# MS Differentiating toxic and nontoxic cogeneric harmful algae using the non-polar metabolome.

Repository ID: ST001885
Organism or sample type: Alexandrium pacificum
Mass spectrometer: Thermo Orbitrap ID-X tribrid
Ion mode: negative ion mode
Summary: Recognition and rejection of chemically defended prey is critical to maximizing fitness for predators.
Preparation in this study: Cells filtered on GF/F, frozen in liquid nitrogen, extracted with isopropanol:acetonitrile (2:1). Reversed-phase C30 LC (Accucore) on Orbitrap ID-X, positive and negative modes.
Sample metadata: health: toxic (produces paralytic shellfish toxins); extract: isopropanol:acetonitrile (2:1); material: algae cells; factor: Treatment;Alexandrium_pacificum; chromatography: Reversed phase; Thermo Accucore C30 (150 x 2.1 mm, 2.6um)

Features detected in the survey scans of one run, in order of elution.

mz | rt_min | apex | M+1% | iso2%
1441.897 | 6.04 | 1.5e5 | - | -
749.605 | 6.06 | 2.1e5 | - | -
845.615 | 6.06 | 1.4e5 | - | -
593.082 | 6.08 | 1.5e5 | - | -
226.995 | 6.08 | 1.3e5 | - | -
1147.713 | 6.09 | 6.3e5 | 67 | -
781.587 | 6.09 | 1.6e5 | - | -
248.961 | 6.10 | 4.2e5 | - | -
905.593 | 6.10 | 1.5e5 | 53 | -
859.603 | 6.10 | 1.4e5 | - | -
791.616 | 6.11 | 7.4e5 | 63 | 17
680.515 | 6.11 | 3.2e5 | - | -
723.484 | 6.11 | 2.6e5 | 31 | -
883.667 | 6.12 | 8.6e5 | 62 | 22
819.672 | 6.12 | 2.3e5 | - | -
654.500 | 6.12 | 2.0e5 | - | -
629.547 | 6.13 | 4.5e5 | 45 | -
1180.117 | 6.13 | 3.9e5 | 68 | 43
638.553 | 6.13 | 3.2e5 | 45 | 47
670.563 | 6.13 | 2.5e5 | 45 | -
419.032 | 6.13 | 1.5e5 | - | -
873.662 | 6.13 | 1.5e5 | 60 | -
192.989 | 6.13 | 1.4e5 | - | -
847.631 | 6.14 | 2.0e5 | 56 | -
566.551 | 6.15 | 2.7e5 | 42 | -
599.529 | 6.16 | 3.1e5 | 39 | 51
749.499 | 6.16 | 3.0e5 | 53 | -
837.625 | 6.16 | 1.5e5 | 59 | -
1579.131 | 6.17 | 7.4e5 | 111 | 84
677.545 | 6.17 | 4.3e5 | 44 | -
898.580 | 6.17 | 2.8e5 | 53 | -
1149.723 | 6.17 | 2.0e5 | 71 | 36
886.580 | 6.17 | 1.6e5 | 59 | -
723.535 | 6.17 | 6.9e5 | 54 | 12
1576.132 | 6.17 | 4.0e5 | 149 | 80
745.610 | 6.17 | 1.9e5 | 41 | -
1431.880 | 6.17 | 1.4e5 | 82 | -
1082.562 | 6.17 | 1.3e5 | 49 | -
686.550 | 6.18 | 3.0e5 | 53 | -
1001.543 | 6.18 | 2.7e5 | 54 | 36
764.566 | 6.19 | 6.2e5 | 50 | -
1125.549 | 6.19 | 3.2e5 | 103 | 49
810.556 | 6.20 | 7.1e5 | 52 | 15
707.528 | 6.20 | 4.0e5 | 46 | -
1334.750 | 6.20 | 2.5e5 | 81 | 31
690.568 | 6.20 | 1.5e5 | - | -
1396.766 | 6.21 | 2.4e5 | 76 | -
733.708 | 6.21 | 1.9e5 | - | -
707.547 | 6.21 | 1.6e5 | - | -
775.515 | 6.22 | 1.6e5 | - | -
173.436 | 6.22 | 1.4e5 | - | -
716.583 | 6.23 | 1.3e5 | - | -
387.026 | 6.24 | 1.4e5 | - | -
935.518 | 6.25 | 4.5e5 | 75 | 24
1321.329 | 6.25 | 3.2e5 | 110 | 105
959.699 | 6.25 | 3.0e5 | 68 | -
881.508 | 6.25 | 2.6e5 | 59 | -
715.646 | 6.25 | 2.1e5 | 38 | -
1047.681 | 6.26 | 1.7e5 | 57 | -
695.547 | 6.26 | 1.7e5 | 49 | -
291.008 | 6.26 | 1.6e5 | - | -
825.662 | 6.26 | 1.6e5 | - | -
323.013 | 6.26 | 1.4e5 | - | -
1325.326 | 6.27 | 1.6e5 | 53 | -
996.676 | 6.28 | 3.1e5 | 72 | 26
692.340 | 6.28 | 3.3e5 | 35 | -
828.657 | 6.28 | 2.2e5 | - | -
839.626 | 6.28 | 1.4e5 | - | -
771.615 | 6.29 | 4.9e5 | 56 | 18
487.020 | 6.29 | 1.7e5 | - | -
765.600 | 6.30 | 2.3e5 | 47 | -
721.562 | 6.30 | 1.9e5 | 50 | -
815.641 | 6.30 | 1.8e5 | 47 | -
391.001 | 6.30 | 1.7e5 | - | -
1929.981 | 6.31 | 3.9e5 | 177 | -
797.630 | 6.31 | 2.5e5 | 44 | -
977.462 | 6.31 | 2.2e5 | 78 | 88
1101.468 | 6.31 | 1.8e5 | 89 | 58
783.559 | 6.31 | 1.6e5 | - | -
703.507 | 6.31 | 1.4e5 | - | -
756.547 | 6.32 | 5.3e5 | - | -
825.531 | 6.32 | 5.3e5 | 51 | 14
791.616 | 6.32 | 5.3e5 | 55 | 20
992.488 | 6.32 | 3.8e5 | 52 | -
1656.030 | 6.32 | 3.4e5 | 108 | 101
817.657 | 6.32 | 2.5e5 | - | -
713.536 | 6.32 | 1.9e5 | 38 | -
801.625 | 6.32 | 1.7e5 | 60 | -
824.534 | 6.32 | 1.5e5 | - | -
899.677 | 6.32 | 1.4e5 | - | -
827.514 | 6.33 | 2.7e5 | 65 | -
749.703 | 6.33 | 2.6e5 | 61 | -
341.004 | 6.33 | 2.0e5 | - | -
469.030 | 6.33 | 1.6e5 | - | -
158.975 | 6.34 | 8.0e5 | - | -
509.459 | 6.34 | 2.6e5 | 36 | -
1033.723 | 6.34 | 1.5e5 | 52 | -
1037.730 | 6.35 | 1.9e5 | 78 | -
1123.713 | 6.35 | 1.4e5 | 74 | -
819.672 | 6.36 | 2.1e5 | 57 | -
1151.742 | 6.36 | 1.4e5 | 93 | -
1481.895 | 6.36 | 1.3e5 | 76 | -
813.598 | 6.37 | 2.8e5 | 46 | -
731.527 | 6.37 | 2.4e5 | - | -
1147.746 | 6.38 | 3.9e5 | 71 | 37
818.592 | 6.38 | 3.7e5 | 53 | -
1017.773 | 6.38 | 1.6e5 | - | -
931.500 | 6.38 | 1.6e5 | 70 | 45
795.666 | 6.39 | 1.5e5 | 55 | -
729.662 | 6.39 | 1.5e5 | 67 | -
851.641 | 6.40 | 2.3e5 | 71 | -
579.572 | 6.40 | 1.5e5 | - | -
1079.559 | 6.40 | 2.5e5 | 78 | -
1978.144 | 6.40 | 1.9e5 | - | -
1979.147 | 6.41 | 4.2e5 | 60 | 42
168.836 | 6.41 | 3.1e5 | - | -
173.435 | 6.41 | 1.7e5 | - | -
815.626 | 6.42 | 6.2e5 | 49 | -
170.833 | 6.42 | 4.7e5 | - | -
1141.685 | 6.42 | 4.0e5 | 72 | -
1031.439 | 6.42 | 2.0e5 | 75 | -
1329.844 | 6.42 | 1.7e5 | 89 | -
1071.715 | 6.42 | 1.5e5 | 95 | -
1001.542 | 6.42 | 1.4e5 | 89 | -
773.630 | 6.43 | 8.8e5 | 54 | 14
172.830 | 6.43 | 3.4e5 | - | -
1033.438 | 6.43 | 2.6e5 | 61 | -
174.829 | 6.43 | 1.6e5 | - | -
747.687 | 6.43 | 1.5e5 | 63 | -
1254.793 | 6.43 | 1.4e5 | 99 | -
1210.006 | 6.44 | 6.9e5 | 87 | 25
1025.586 | 6.44 | 1.6e5 | 86 | -
1094.801 | 6.44 | 1.4e5 | - | -
719.532 | 6.45 | 6.1e5 | 41 | -
799.646 | 6.45 | 4.1e5 | - | -
725.499 | 6.45 | 4.1e5 | 44 | -
1407.879 | 6.45 | 3.8e5 | 86 | 35
823.646 | 6.45 | 3.0e5 | 52 | -
1236.004 | 6.45 | 2.4e5 | - | -
975.683 | 6.45 | 2.3e5 | - | -
789.734 | 6.45 | 2.0e5 | - | -
1307.847 | 6.45 | 1.9e5 | 78 | -
673.526 | 6.45 | 1.6e5 | - | -
867.673 | 6.45 | 1.5e5 | - | -
901.693 | 6.46 | 8.7e5 | 64 | 25
859.667 | 6.46 | 7.8e5 | 51 | -
293.176 | 6.46 | 5.7e5 | 23 | -
613.505 | 6.46 | 5.6e5 | 37 | -
927.469 | 6.46 | 5.4e5 | 70 | 48
733.708 | 6.46 | 3.4e5 | 45 | -
1262.020 | 6.46 | 3.1e5 | 66 | -
747.722 | 6.46 | 2.9e5 | - | -
761.703 | 6.46 | 2.7e5 | 50 | -
1047.715 | 6.46 | 2.6e5 | 60 | 76
849.662 | 6.46 | 2.5e5 | 54 | -
763.719 | 6.46 | 2.5e5 | - | -
677.645 | 6.46 | 2.4e5 | 55 | -
551.542 | 6.46 | 2.0e5 | - | -
1027.665 | 6.46 | 2.0e5 | 53 | -
875.699 | 6.46 | 1.6e5 | - | -
1520.104 | 6.46 | 1.4e5 | - | -
661.650 | 6.46 | 1.4e5 | - | -
813.637 | 6.46 | 1.4e5 | - | -
1117.805 | 6.46 | 1.3e5 | 90 | -
1001.506 | 6.47 | 6.2e5 | 65 | 38
1236.021 | 6.47 | 4.5e5 | 96 | 29
746.711 | 6.47 | 2.9e5 | - | -
973.666 | 6.47 | 2.9e5 | 79 | -
619.567 | 6.47 | 2.5e5 | 55 | -
748.727 | 6.47 | 2.5e5 | - | -
691.661 | 6.47 | 2.2e5 | - | -
1208.029 | 6.47 | 2.1e5 | - | -
481.463 | 6.47 | 2.0e5 | - | -
579.535 | 6.47 | 2.0e5 | - | -
565.556 | 6.47 | 1.8e5 | - | -
947.662 | 6.47 | 1.8e5 | 73 | -
713.584 | 6.47 | 1.7e5 | - | -
713.528 | 6.47 | 1.6e5 | - | -
1027.740 | 6.47 | 1.3e5 | - | -
743.677 | 6.48 | 5.4e5 | 45 | -
647.634 | 6.48 | 2.6e5 | 62 | -
629.492 | 6.48 | 2.5e5 | 54 | -
1127.742 | 6.48 | 1.7e5 | 98 | -
994.708 | 6.48 | 1.5e5 | - | -
869.688 | 6.49 | 5.6e5 | 62 | 17
825.662 | 6.49 | 4.6e5 | - | -
745.599 | 6.49 | 4.4e5 | 53 | -
755.539 | 6.49 | 4.0e5 | 47 | 32
751.515 | 6.49 | 3.8e5 | 47 | -
949.678 | 6.49 | 3.5e5 | 63 | 19
1288.036 | 6.49 | 3.4e5 | 87 | -
1234.044 | 6.49 | 2.9e5 | 94 | -
943.688 | 6.49 | 2.7e5 | 58 | -
1003.713 | 6.49 | 2.6e5 | 62 | -
174.956 | 6.49 | 2.0e5 | - | -
847.776 | 6.49 | 1.7e5 | - | -
467.448 | 6.49 | 1.5e5 | - | -
923.662 | 6.49 | 1.4e5 | 71 | -
1148.055 | 6.49 | 1.3e5 | 78 | -
825.640 | 6.50 | 3.6e5 | 75 | -
248.961 | 6.50 | 3.5e5 | - | -
1077.756 | 6.50 | 2.7e5 | 77 | -
543.504 | 6.50 | 2.6e5 | 52 | 38
973.678 | 6.50 | 2.3e5 | - | -
851.677 | 6.50 | 2.2e5 | 58 | -
1063.069 | 6.50 | 2.2e5 | - | -
1062.065 | 6.50 | 2.1e5 | - | -
967.689 | 6.50 | 1.8e5 | - | -
1274.101 | 6.50 | 1.5e5 | 85 | -
495.479 | 6.50 | 1.4e5 | - | -
779.616 | 6.51 | 5.2e5 | 44 | -
877.608 | 6.51 | 4.7e5 | 50 | -
919.689 | 6.51 | 3.9e5 | 54 | -
1262.037 | 6.51 | 3.9e5 | 63 | 42
895.704 | 6.51 | 2.1e5 | 64 | -
677.682 | 6.51 | 1.5e5 | - | -
749.594 | 6.51 | 1.5e5 | - | -
581.526 | 6.51 | 1.5e5 | - | -
596.562 | 6.51 | 1.4e5 | - | -
713.557 | 6.51 | 1.3e5 | - | -
951.709 | 6.52 | 8.0e5 | 59 | 25
809.575 | 6.52 | 6.1e5 | 66 | -
791.583 | 6.52 | 4.7e5 | 41 | -
745.708 | 6.52 | 4.5e5 | - | -
945.704 | 6.52 | 3.9e5 | 50 | -
723.578 | 6.52 | 2.9e5 | 65 | -
800.649 | 6.52 | 2.7e5 | - | -
826.665 | 6.52 | 2.6e5 | 44 | -
993.704 | 6.52 | 2.6e5 | - | -
969.704 | 6.52 | 2.3e5 | 64 | -
808.578 | 6.52 | 2.2e5 | - | -
955.544 | 6.52 | 2.1e5 | 57 | -
955.725 | 6.52 | 2.0e5 | 64 | -
937.699 | 6.52 | 1.6e5 | 82 | -
1013.686 | 6.52 | 1.5e5 | - | -
633.583 | 6.52 | 1.5e5 | - | -
929.650 | 6.52 | 1.5e5 | 63 | -
759.724 | 6.52 | 1.4e5 | 56 | -
665.536 | 6.52 | 1.4e5 | - | -
721.599 | 6.52 | 1.4e5 | - | -
709.543 | 6.52 | 7.1e5 | 48 | -
623.573 | 6.52 | 4.9e5 | 52 | -
921.704 | 6.52 | 4.1e5 | 72 | -
947.720 | 6.52 | 3.8e5 | 59 | -
907.602 | 6.52 | 3.2e5 | 77 | 29
1084.729 | 6.52 | 3.0e5 | 62 | -
911.698 | 6.52 | 3.0e5 | 46 | -
715.573 | 6.52 | 2.3e5 | - | -
708.547 | 6.52 | 1.9e5 | - | -
974.682 | 6.52 | 1.6e5 | - | -
1041.704 | 6.52 | 1.5e5 | 75 | -
731.692 | 6.52 | 1.3e5 | - | -
961.638 | 6.53 | 5.9e5 | 66 | 30
885.683 | 6.53 | 4.7e5 | 59 | -
835.590 | 6.53 | 2.4e5 | 52 | -
960.641 | 6.53 | 2.1e5 | - | -
721.672 | 6.53 | 1.7e5 | 48 | -
505.011 | 6.53 | 1.4e5 | - | -
819.745 | 6.53 | 1.4e5 | - | -
692.664 | 6.53 | 1.4e5 | - | -
1396.349 | 6.54 | 7.0e5 | 92 | 78
299.099 | 6.54 | 6.2e5 | - | -
345.104 | 6.54 | 3.7e5 | - | -
803.750 | 6.54 | 3.3e5 | 57 | -
1469.928 | 6.54 | 3.0e5 | 99 | 57
1099.713 | 6.54 | 2.9e5 | 63 | -
1005.741 | 6.54 | 2.9e5 | 86 | -
733.543 | 6.54 | 2.7e5 | - | -
549.527 | 6.54 | 2.0e5 | 46 | -
764.722 | 6.54 | 1.8e5 | - | -
775.719 | 6.54 | 1.8e5 | - | -
607.567 | 6.54 | 1.5e5 | - | -
720.535 | 6.54 | 1.3e5 | - | -
1395.348 | 6.55 | 4.8e5 | - | -
757.693 | 6.55 | 3.2e5 | 64 | -
876.380 | 6.55 | 3.1e5 | - | -
1349.819 | 6.55 | 2.1e5 | 70 | -
667.879 | 6.55 | 2.0e5 | - | -
777.734 | 6.55 | 2.0e5 | - | -
751.609 | 6.55 | 1.8e5 | - | -
405.017 | 6.55 | 1.6e5 | - | -
479.091 | 6.55 | 1.5e5 | - | -
569.022 | 6.55 | 1.4e5 | - | -
605.551 | 6.57 | 1.8e5 | 50 | -
1358.747 | 6.58 | 3.5e5 | 81 | 44
961.715 | 6.58 | 1.9e5 | 89 | -
405.071 | 6.58 | 1.6e5 | - | -
847.631 | 6.58 | 1.6e5 | 79 | -
1424.874 | 6.58 | 1.4e5 | - | -
997.699 | 6.60 | 2.0e5 | 68 | -
1123.747 | 6.61 | 3.5e5 | 78 | -
1071.715 | 6.61 | 2.1e5 | 76 | -
866.339 | 6.62 | 8.5e5 | 49 | -
737.594 | 6.62 | 6.7e5 | 62 | 16
1063.449 | 6.62 | 4.0e5 | 63 | -
1025.587 | 6.62 | 2.8e5 | 81 | 21
923.720 | 6.62 | 2.4e5 | 63 | -
1359.877 | 6.62 | 2.0e5 | - | -
1025.697 | 6.62 | 1.5e5 | 52 | -
1324.766 | 6.62 | 1.4e5 | 64 | -
930.705 | 6.63 | 6.0e5 | 72 | 19
763.610 | 6.63 | 5.9e5 | 61 | -
719.692 | 6.63 | 3.2e5 | - | -
1061.450 | 6.63 | 3.1e5 | 82 | -
999.694 | 6.63 | 2.7e5 | 65 | -
783.599 | 6.63 | 2.2e5 | 59 | -
1043.789 | 6.63 | 2.0e5 | 68 | -
809.615 | 6.63 | 1.6e5 | 48 | -
761.594 | 6.63 | 1.5e5 | - | -
845.688 | 6.63 | 1.4e5 | - | -
170.833 | 6.64 | 5.2e5 | - | -
1359.892 | 6.64 | 4.2e5 | 106 | -
168.836 | 6.64 | 2.8e5 | - | -
172.830 | 6.64 | 2.7e5 | - | -
897.539 | 6.64 | 2.3e5 | 70 | -
953.713 | 6.64 | 2.0e5 | 48 | -
1011.571 | 6.64 | 1.7e5 | - | -
159.975 | 6.64 | 1.5e5 | - | -
859.667 | 6.64 | 1.5e5 | - | -
593.551 | 6.64 | 1.4e5 | - | -
172.832 | 6.64 | 1.4e5 | - | -
695.547 | 6.64 | 4.7e5 | 53 | 15
851.677 | 6.64 | 4.3e5 | 54 | -
1033.724 | 6.64 | 3.5e5 | 57 | -
1372.763 | 6.64 | 3.5e5 | 72 | 32
674.886 | 6.64 | 2.9e5 | 77 | -
898.691 | 6.64 | 2.3e5 | 59 | -
563.540 | 6.64 | 2.0e5 | - | -
1031.789 | 6.64 | 1.5e5 | - | -
704.583 | 6.65 | 6.2e5 | 49 | -
777.662 | 6.65 | 4.8e5 | 49 | -
1073.731 | 6.65 | 3.7e5 | 69 | -
1005.597 | 6.65 | 2.2e5 | 63 | -
1079.715 | 6.66 | 3.4e5 | 39 | -
805.631 | 6.66 | 2.5e5 | 66 | -
1025.731 | 6.66 | 1.8e5 | 70 | -
653.536 | 6.66 | 1.6e5 | - | -
1168.811 | 6.66 | 1.5e5 | 61 | -
197.808 | 6.67 | 2.5e5 | - | -
195.811 | 6.67 | 2.0e5 | - | -
924.707 | 6.67 | 1.8e5 | 69 | -
989.731 | 6.67 | 1.5e5 | - | -
1032.792 | 6.67 | 1.4e5 | - | -
720.696 | 6.68 | 1.9e5 | - | -
1469.367 | 6.69 | 4.0e5 | 119 | -
1409.894 | 6.69 | 3.9e5 | - | -
231.932 | 6.69 | 2.3e5 | - | -
834.641 | 6.69 | 1.9e5 | 59 | -
1040.706 | 6.69 | 1.4e5 | - | -
1359.879 | 6.70 | 4.0e5 | - | -
1039.747 | 6.70 | 2.6e5 | 74 | 34
1357.876 | 6.70 | 1.7e5 | 112 | -
799.646 | 6.71 | 8.0e5 | 58 | 13
1361.886 | 6.71 | 1.6e5 | - | -
1868.444 | 6.73 | 6.9e5 | 120 | 75
946.692 | 6.73 | 4.6e5 | 49 | 29
724.610 | 6.73 | 4.0e5 | - | -
971.720 | 6.73 | 2.1e5 | 60 | -
791.750 | 6.73 | 1.7e5 | - | -
975.694 | 6.73 | 1.4e5 | 80 | -
1270.825 | 6.74 | 5.0e5 | 68 | 30
1021.736 | 6.74 | 3.3e5 | 62 | -
705.576 | 6.74 | 2.0e5 | - | -
173.436 | 6.74 | 1.4e5 | - | -
1045.805 | 6.75 | 7.1e5 | 71 | 35
856.689 | 6.75 | 4.4e5 | 56 | -
1048.533 | 6.75 | 3.4e5 | 28 | -
1045.532 | 6.76 | 8.8e5 | 62 | 32
1001.697 | 6.76 | 6.7e5 | 73 | -
1103.745 | 6.76 | 4.8e5 | 88 | 30
903.636 | 6.76 | 2.4e5 | 54 | -
1119.779 | 6.76 | 1.5e5 | 67 | -
901.549 | 6.76 | 7.4e5 | 67 | 21
1409.895 | 6.76 | 6.0e5 | 91 | 40
720.371 | 6.76 | 4.0e5 | 35 | -
1071.820 | 6.76 | 1.4e5 | 72 | -
887.699 | 6.77 | 5.0e5 | 60 | 24
861.683 | 6.77 | 3.9e5 | 54 | -
1245.826 | 6.77 | 1.5e5 | 80 | -
1543.386 | 6.78 | 2.9e5 | 142 | -
834.641 | 6.78 | 2.2e5 | 52 | -
912.707 | 6.78 | 1.4e5 | - | -
1281.832 | 6.79 | 4.7e5 | 79 | 34
1309.863 | 6.79 | 3.4e5 | 69 | 37
905.640 | 6.79 | 3.0e5 | 68 | -
789.770 | 6.79 | 1.4e5 | - | -
1033.724 | 6.80 | 3.0e5 | 60 | -
1001.709 | 6.80 | 2.2e5 | - | -
1059.820 | 6.80 | 1.4e5 | - | -
944.741 | 6.81 | 3.2e5 | 56 | -
1193.749 | 6.82 | 4.7e5 | 69 | 28
965.730 | 6.82 | 1.3e5 | 70 | -
1151.778 | 6.83 | 8.8e5 | 67 | 35
689.682 | 6.83 | 3.2e5 | 51 | -
955.740 | 6.83 | 3.2e5 | - | -
231.932 | 6.83 | 3.1e5 | - | -
856.712 | 6.83 | 2.1e5 | - | -
921.704 | 6.83 | 1.8e5 | 61 | -
577.556 | 6.83 | 1.6e5 | 45 | -
1002.713 | 6.83 | 1.6e5 | 66 | -
